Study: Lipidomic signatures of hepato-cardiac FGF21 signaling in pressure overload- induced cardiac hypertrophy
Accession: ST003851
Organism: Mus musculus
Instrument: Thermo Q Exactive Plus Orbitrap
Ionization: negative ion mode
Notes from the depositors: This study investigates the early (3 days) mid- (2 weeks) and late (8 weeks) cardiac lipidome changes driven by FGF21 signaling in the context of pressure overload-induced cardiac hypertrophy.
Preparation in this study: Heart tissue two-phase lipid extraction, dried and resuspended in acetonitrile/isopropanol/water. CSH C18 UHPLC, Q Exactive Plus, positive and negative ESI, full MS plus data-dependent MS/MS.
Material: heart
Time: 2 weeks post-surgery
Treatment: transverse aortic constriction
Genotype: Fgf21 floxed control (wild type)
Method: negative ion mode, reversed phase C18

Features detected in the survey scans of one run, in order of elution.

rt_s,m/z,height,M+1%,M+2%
549,908.4603,6.5e4,-,-
550,696.4886,2.5e5,52,-
550,909.4591,1.8e5,58,-
550,162.9975,9.2e4,-,-
550,192.9884,8.9e4,-,-
550,572.4822,8.8e4,-,-
550,828.6326,7.1e4,-,-
550,274.9959,7.0e4,-,-
551,599.5013,2.0e5,30,-
551,479.0337,1.0e5,-,-
551,808.5509,7.2e4,-,-
551,499.0210,6.4e4,-,-
551,729.0566,6.3e4,-,-
551,385.0312,6.3e4,-,-
551,337.0298,1.2e5,-,-
551,465.0180,1.0e5,-,-
551,229.0089,9.9e4,-,-
551,190.9927,7.6e4,-,-
551,257.0051,7.3e4,-,-
551,319.0389,7.2e4,-,-
551,435.0081,7.0e4,-,-
551,619.0214,6.6e4,-,-
551,513.0188,6.5e4,-,-
552,651.5023,1.0e5,-,-
552,368.9997,9.0e4,-,-
552,230.9881,8.1e4,-,-
552,569.0240,8.1e4,-,-
552,301.0120,7.5e4,-,-
552,321.0182,6.9e4,-,-
552,295.0013,6.6e4,-,-
552,297.1627,6.6e4,-,-
553,371.0152,9.8e4,-,-
553,503.0157,8.6e4,-,-
553,395.0155,8.3e4,-,-
553,221.0037,8.0e4,-,-
553,744.5392,7.9e4,-,-
553,185.0021,7.1e4,-,-
553,183.0064,6.8e4,-,-
553,220.8867,9.9e4,-,-
553,577.0320,7.0e4,-,-
553,411.0097,6.8e4,-,-
553,531.0271,6.7e4,-,-
554,609.0389,8.8e4,-,-
554,381.0000,6.4e4,-,-
554,860.4551,3.1e5,52,24
554,214.9930,9.9e4,-,-
554,171.0063,7.2e4,-,-
555,824.4544,1.2e5,-,-
555,365.0247,9.3e4,-,-
555,1002.5233,8.3e4,-,-
555,348.9934,6.4e4,-,-
556,1003.5216,1.8e5,67,-
556,838.5963,1.5e5,-,-
556,968.5699,1.2e5,-,-
556,477.0382,8.0e4,-,-
556,859.5304,7.3e4,-,-
556,639.0288,6.9e4,-,-
556,212.9101,9.5e4,-,-
556,545.0257,9.2e4,-,-
556,431.0162,9.0e4,-,-
556,401.0423,7.8e4,-,-
556,477.0184,7.1e4,-,-
556,653.0445,7.1e4,-,-
556,335.0139,7.0e4,-,-
557,336.9934,9.1e4,-,-
557,206.9878,9.1e4,-,-
557,331.0228,9.0e4,-,-
557,403.0216,8.3e4,-,-
557,271.0012,7.0e4,-,-
557,864.6128,6.8e4,-,-
558,726.5355,2.3e5,-,-
558,561.0371,1.2e5,-,-
558,559.0408,8.8e4,-,-
558,349.0134,1.2e5,-,-
558,235.0030,1.1e5,-,-
558,844.5645,9.0e4,-,-
558,527.0350,8.8e4,-,-
558,969.5720,8.5e4,-,-
558,491.0163,8.5e4,-,-
558,637.0330,7.5e4,-,-
558,922.5806,6.6e4,-,-
558,527.0151,6.5e4,-,-
559,357.0003,1.0e5,-,-
559,245.0042,9.1e4,-,-
559,625.0501,7.8e4,-,-
559,216.9923,7.5e4,-,-
559,299.0159,7.2e4,-,-
559,671.0354,6.9e4,-,-
560,767.5437,1.7e5,-,-
560,159.9775,1.4e5,-,-
560,933.4316,1.3e5,-,-
560,379.0039,9.6e4,-,-
560,427.0413,7.4e4,-,-
560,451.0027,6.6e4,-,-
560,417.0008,6.5e4,-,-
560,240.9905,6.3e4,-,-
560,862.5604,1.4e5,-,-
560,473.2828,9.2e4,-,-
560,659.0358,8.0e4,-,-
560,617.0261,6.8e4,-,-
560,573.0211,6.7e4,-,-
561,267.0099,1.0e5,-,-
561,332.9991,1.0e5,-,-
561,363.0294,1.0e5,-,-
561,645.0206,8.1e4,-,-
561,683.0533,7.6e4,-,-
561,230.9882,7.3e4,-,-
561,589.0324,8.4e4,-,-
561,687.0309,6.9e4,-,-
562,551.0330,1.2e5,-,-
563,936.4323,1.8e5,49,-
563,481.0131,9.1e4,-,-
563,641.0445,8.3e4,-,-
563,792.2763,1.2e5,-,-
563,445.0320,8.3e4,-,-
564,413.0257,1.1e5,-,-
564,399.0102,9.8e4,-,-
564,215.0130,7.8e4,-,-
564,833.6020,1.7e5,-,-
565,913.5826,2.1e5,-,-
565,791.2660,1.8e5,-,-
565,367.0039,1.5e5,-,-
566,786.5471,1.3e5,-,-
567,858.5286,1.9e5,-,-
569,776.5612,2.2e5,-,-
569,419.2573,2.1e5,-,-
569,463.0226,1.1e5,-,-
570,197.7627,1.2e5,-,-
570,789.8104,2.7e5,51,-
571,698.5142,1.5e5,-,-
572,187.0964,8.4e4,-,-
572,791.2657,3.0e5,60,-
572,889.4754,2.8e5,-,-
572,505.0119,7.7e4,-,-
573,802.6178,1.7e5,-,-
573,463.2260,8.8e4,-,-
573,938.4711,2.5e5,-,-
573,527.0347,1.1e5,-,-
573,483.0088,9.3e4,-,-
573,327.2334,8.7e4,-,-
573,399.0101,8.2e4,-,-
574,859.5316,1.3e5,-,-
574,201.8581,1.1e5,-,-
574,187.9407,1.0e5,-,-
574,641.0452,8.0e4,-,-
574,391.2268,7.3e4,-,-
575,916.4822,2.3e5,74,-
575,875.4759,2.0e5,41,-
575,700.5299,1.3e5,-,-
575,258.9008,1.3e5,-,-
575,356.9996,1.0e5,-,-
575,773.5335,9.5e4,-,-
575,772.5296,9.3e4,-,-
575,252.9939,7.0e4,-,-
575,359.0149,6.8e4,-,-
576,736.5300,3.1e5,43,-
576,778.5618,2.8e5,-,-
576,801.6134,2.0e5,-,-
576,453.0185,8.5e4,-,-
576,630.5147,7.7e4,-,-
576,317.0069,7.3e4,-,-
576,627.0292,7.0e4,-,-
576,331.0230,6.6e4,-,-
576,475.0220,6.3e4,-,-
576,745.7075,7.3e4,-,-
576,171.0063,6.5e4,-,-
576,317.0031,6.4e4,-,-
576,585.0195,6.4e4,-,-
577,777.5574,2.8e5,-,-
577,746.7134,1.1e5,71,-
577,545.0258,9.5e4,-,-
577,381.0201,8.8e4,-,-
577,205.0086,8.8e4,-,-
577,274.9960,6.4e4,-,-
577,848.4554,1.9e5,66,-
577,212.9101,1.3e5,-,-
577,625.5169,8.0e4,-,-
577,287.0127,7.6e4,-,-
577,427.0215,7.2e4,-,-
577,385.0312,7.1e4,-,-
578,722.5038,2.4e5,41,-
578,746.5140,1.1e5,-,-
578,794.5645,9.9e4,-,-
578,569.0245,8.2e4,-,-
578,190.9927,7.1e4,-,-
578,230.9879,6.6e4,-,-
578,347.0140,6.4e4,-,-
579,779.5654,1.1e5,-,-
579,284.9971,8.7e4,-,-
579,629.0254,7.0e4,-,-
579,245.0040,7.2e4,-,-
580,365.0248,8.9e4,-,-
581,777.6139,2.8e5,51,-
581,897.4592,9.8e4,58,-
581,762.5455,2.5e5,-,-
581,170.9863,1.6e5,-,-
581,152.9957,1.0e5,-,-
581,271.0212,7.3e4,-,-
581,789.6144,6.7e4,-,-
581,358.9956,6.3e4,-,-
582,772.5959,9.9e4,-,-
582,451.0391,9.7e4,-,-
582,267.0064,9.0e4,-,-
583,162.8922,1.2e5,-,-
583,793.5804,7.5e4,-,-
583,183.0064,7.4e4,-,-
583,230.9880,6.7e4,-,-
583,763.5493,1.4e5,-,-
583,726.5470,9.5e4,71,-
583,182.9864,7.6e4,-,-
583,597.0188,6.8e4,-,-
584,161.8928,6.4e4,-,-
585,212.9973,1.1e5,-,-
585,433.0120,1.1e5,-,-
585,160.8915,1.0e5,-,-
585,201.9400,7.7e4,-,-
585,621.0383,6.5e4,-,-
585,513.0365,6.3e4,-,-
585,533.0426,8.1e4,-,-
585,385.0115,7.2e4,-,-
585,473.0050,6.5e4,-,-
585,377.0251,6.5e4,-,-
586,770.5727,3.2e5,43,-
586,186.9978,1.1e5,-,-
586,395.0153,8.2e4,-,-
586,459.0280,8.1e4,-,-
586,154.9913,8.0e4,-,-
586,509.0244,7.3e4,-,-
586,507.0283,6.5e4,-,-
586,838.5974,2.1e5,65,-
586,405.0173,1.2e5,-,-
586,847.5828,1.1e5,-,-
586,583.0398,1.1e5,-,-
586,180.9883,1.0e5,-,-
586,176.9970,8.3e4,-,-
586,367.0205,7.3e4,-,-
586,643.0776,6.3e4,-,-
587,820.5648,1.9e5,39,-
587,241.0103,1.6e5,-,-
587,218.9880,1.4e5,-,-
587,792.5777,1.4e5,-,-
587,229.0090,1.2e5,-,-
587,383.0156,1.1e5,-,-
587,204.9396,1.1e5,-,-
587,305.0232,1.0e5,-,-
587,527.0152,8.4e4,-,-
587,301.0120,7.3e4,-,-
587,365.0050,7.2e4,-,-
587,158.8919,6.9e4,-,-
587,298.9964,6.5e4,-,-
588,944.5702,2.1e5,65,25
588,387.0269,1.2e5,-,-
588,547.0216,1.1e5,-,-
588,159.8926,1.0e5,-,-
588,401.0424,8.5e4,-,-
588,493.0499,6.9e4,-,-
588,379.0206,6.9e4,-,-
588,281.0057,6.5e4,-,-
588,978.5237,2.4e5,-,-
588,230.9881,1.0e5,-,-
588,156.8936,8.4e4,-,-
588,368.9998,8.1e4,-,-
588,816.4504,7.3e4,-,-
588,194.9234,6.6e4,-,-
588,495.0091,6.5e4,-,-
589,173.9251,1.5e5,-,-
589,865.6065,1.1e5,-,-
589,487.0206,9.3e4,-,-
590,291.0075,1.4e5,-,-
590,185.0021,7.2e4,-,-
590,545.0431,7.0e4,-,-
590,657.0569,6.9e4,-,-
590,491.0343,6.6e4,-,-
590,525.0561,6.6e4,-,-
590,543.0467,9.4e4,-,-
590,435.0276,9.0e4,-,-
590,206.9720,8.0e4,-,-
590,321.0183,7.7e4,-,-
590,403.0217,7.6e4,-,-
590,800.5609,7.5e4,67,-
590,307.0025,7.4e4,-,-
590,353.0048,7.4e4,-,-
591,273.0170,1.3e5,-,-
591,401.0060,8.7e4,-,-
591,371.0152,8.6e4,-,-
591,754.5398,8.1e4,-,-
591,327.0079,6.5e4,-,-
592,865.4533,1.9e5,-,-
592,429.0371,7.7e4,-,-
592,397.0311,7.3e4,-,-
592,216.9924,7.3e4,-,-
592,223.0194,6.9e4,-,-
592,613.0315,6.4e4,-,-
592,305.0034,6.3e4,-,-
592,898.5811,1.5e5,52,-
592,373.0111,1.3e5,-,-
592,209.0036,1.1e5,-,-
592,340.8602,1.0e5,-,-
592,331.0030,8.2e4,-,-
592,637.0503,6.6e4,-,-
593,233.0039,1.2e5,-,-
593,519.0270,8.4e4,-,-
593,238.9946,7.8e4,-,-
593,595.0404,6.8e4,-,-
593,345.0185,6.7e4,-,-
594,194.9878,8.8e4,-,-
594,719.5344,7.8e4,-,-
594,295.0014,7.3e4,-,-
594,343.8535,6.6e4,-,-
594,259.0011,1.4e5,-,-
594,215.0130,8.0e4,-,-
594,320.9982,7.1e4,-,-
594,336.9935,6.9e4,-,-
594,449.0237,6.4e4,-,-
595,341.8580,1.8e5,-,-
595,423.0081,9.4e4,-,-
595,276.9917,9.0e4,-,-
595,794.5723,8.0e4,-,-
595,421.0122,7.1e4,-,-
595,358.9959,6.7e4,-,-
595,597.0554,6.7e4,-,-
596,804.5567,3.0e5,60,14
596,707.0539,6.5e4,-,-
596,342.8558,2.2e5,-,-
596,187.9772,9.7e4,-,-
596,255.0262,6.3e4,-,-
597,200.9972,1.4e5,-,-
597,245.0042,8.9e4,-,-
597,625.0499,8.0e4,-,-
597,363.0094,7.0e4,-,-
598,369.0361,8.4e4,-,-
598,413.0060,6.9e4,-,-
599,351.0091,1.4e5,-,-
599,230.9883,9.4e4,-,-
600,608.5268,1.5e5,-,-
600,300.9920,9.1e4,-,-
600,515.0153,7.9e4,-,-
600,851.5647,7.7e4,-,-
600,481.0301,7.1e4,-,-
601,212.9102,1.8e5,-,-
601,905.4406,8.0e4,-,-
601,195.0065,7.2e4,-,-
601,587.0354,6.4e4,-,-
601,461.0437,6.3e4,-,-
601,547.0583,6.9e4,-,-
601,169.0859,6.7e4,-,-
602,895.6184,1.2e5,-,-
602,440.9992,7.8e4,-,-
602,289.0119,7.6e4,-,-
602,597.0391,6.7e4,-,-
602,609.5300,6.5e4,-,-
602,208.9836,6.4e4,-,-
602,417.0374,6.8e4,-,-
602,627.0293,6.7e4,-,-
603,567.0286,7.0e4,-,-
604,633.0374,7.9e4,-,-
604,503.0159,8.2e4,-,-
605,579.0281,8.4e4,-,-
605,230.9881,8.2e4,-,-
605,659.0359,6.9e4,-,-
605,173.0020,6.9e4,-,-
605,603.0295,6.5e4,-,-
606,765.8474,7.5e4,-,-
606,834.5285,2.8e5,51,-
606,381.0198,1.1e5,-,-
606,611.0344,7.9e4,-,-
606,299.0164,7.2e4,-,-
606,623.0544,6.3e4,-,-
607,910.4310,1.1e5,80,-
607,187.9408,6.7e4,-,-
608,914.4716,3.2e5,-,-
608,912.4315,1.3e5,-,-
608,267.0100,8.8e4,-,-
608,589.0321,8.2e4,-,-
608,641.0452,7.4e4,-,-
608,491.0341,6.8e4,-,-
608,591.0479,6.7e4,-,-
608,235.0031,6.5e4,-,-
608,409.0132,6.3e4,-,-
608,802.5692,1.9e5,34,-
608,763.5699,1.8e5,-,-
608,767.2405,7.9e4,-,-
608,317.0068,7.4e4,-,-
608,157.8997,7.4e4,-,-
608,419.2576,6.6e4,-,-
608,691.0427,6.5e4,-,-
608,331.0227,6.3e4,-,-
609,909.4316,1.1e5,-,-
609,784.5503,8.7e4,-,-
609,303.0076,8.5e4,-,-
609,709.0327,7.5e4,-,-
609,715.0415,7.0e4,-,-
609,810.5667,1.9e5,-,-
609,563.0330,8.0e4,-,-
609,765.8395,6.7e4,56,-
609,621.0382,6.6e4,-,-
609,445.0122,6.3e4,-,-
611,801.5654,2.9e5,-,-
611,671.0359,7.0e4,-,-
611,397.0116,7.0e4,-,-
